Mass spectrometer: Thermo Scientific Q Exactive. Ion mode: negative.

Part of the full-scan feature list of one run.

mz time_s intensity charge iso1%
354.061 844 1.1e6 - -
262.955 844 1.1e6 - -
179.056 845 1.8e7 1 6
239.077 845 1.8e7 1 8
418.974 845 3.7e6 1 13
278.986 845 2.8e6 1 8
200.945 845 2.5e6 - -
500.976 845 2.2e6 1 13
744.104 845 1.8e6 1 21
186.038 845 1.8e6 - -
587.029 845 1.5e6 1 16
282.948 845 1.5e6 - -
161.045 845 1.5e6 - -
323.028 845 1.3e6 - -
458.966 845 1.2e6 - -
200.054 845 1.1e6 - -
344.958 845 1.1e6 - -
320.997 846 2.1e7 1 8
140.963 846 8.5e6 1 4
360.989 846 4.6e6 1 10
403.000 848 2.2e7 - -
99.006 848 6.7e6 1 3
442.992 848 2.9e6 1 18
590.967 848 2.1e6 - -
246.981 848 1.8e6 - -
426.022 848 1.7e6 - -
508.963 848 1.7e6 1 10
582.979 848 1.6e6 1 16
333.059 848 1.5e6 1 7
524.995 848 1.3e6 1 7
426.961 848 1.3e6 1 13
328.984 849 2.1e6 1 5
672.970 849 1.9e6 - -
486.006 849 1.8e6 - -
404.997 849 1.2e6 - -
130.087 850 2.5e6 - -
754.973 850 1.5e6 - -
404.003 851 2.3e6 - -
485.002 852 1.2e7 - -
567.005 852 7.7e6 - -
649.008 852 5.4e6 - -
731.011 852 3.1e6 1 25
664.983 852 1.5e6 1 21
836.976 852 1.5e6 1 29
116.928 852 1.4e6 - -
116.972 853 4.7e6 - -
345.015 854 1.6e7 1 9
263.012 854 1.1e7 1 7
181.009 854 9.3e6 - -
427.018 854 8.1e6 - -
410.987 854 4.4e6 1 12
118.969 854 1.6e6 - -
141.069 856 1.2e7 - -
492.990 856 4.2e6 1 13
127.001 856 3.4e6 - -
568.009 856 1.3e6 - -
222.917 857 1.1e6 - -
304.857 858 1.7e6 1 6
386.789 858 1.2e6 - -
633.125 861 2.9e6 1 24
677.090 861 2.8e6 1 25
655.108 861 2.8e6 1 28
305.068 861 2.7e6 2 31
527.970 861 2.4e6 - -
327.050 861 2.4e6 2 30
549.951 861 2.2e6 - -
368.052 861 2.2e6 - -
759.093 861 2.2e6 1 37
631.955 861 2.0e6 - -
611.144 861 1.8e6 1 19
316.059 861 1.8e6 2 36
841.096 861 1.5e6 1 23
713.958 861 1.3e6 - -
387.268 862 1.5e6 - -
178.972 863 2.1e7 1 2
305.192 863 2.2e6 - -
96.969 865 2.7e7 - -
78.959 865 9.7e6 - -
200.954 865 2.7e6 - -
380.934 865 1.8e6 - -
550.949 865 1.5e6 1 7
462.937 865 1.3e6 - -
291.007 865 1.2e6 - -
282.957 866 2.5e7 1 5
364.960 866 1.9e7 1 7
260.975 866 1.4e7 1 4
446.963 866 1.3e7 1 11
528.966 866 8.8e6 1 12
610.969 866 6.1e6 1 16
342.979 866 3.3e6 1 16
714.954 866 3.0e6 1 16
878.962 866 1.9e6 1 23
298.931 866 1.5e6 - -
774.975 866 1.3e6 1 29
670.907 866 1.1e6 - -
362.981 866 1.1e6 - -
796.960 867 2.9e6 1 16
685.975 867 1.3e6 2 42
808.979 867 1.1e6 2 51
280.978 867 1.1e6 - -
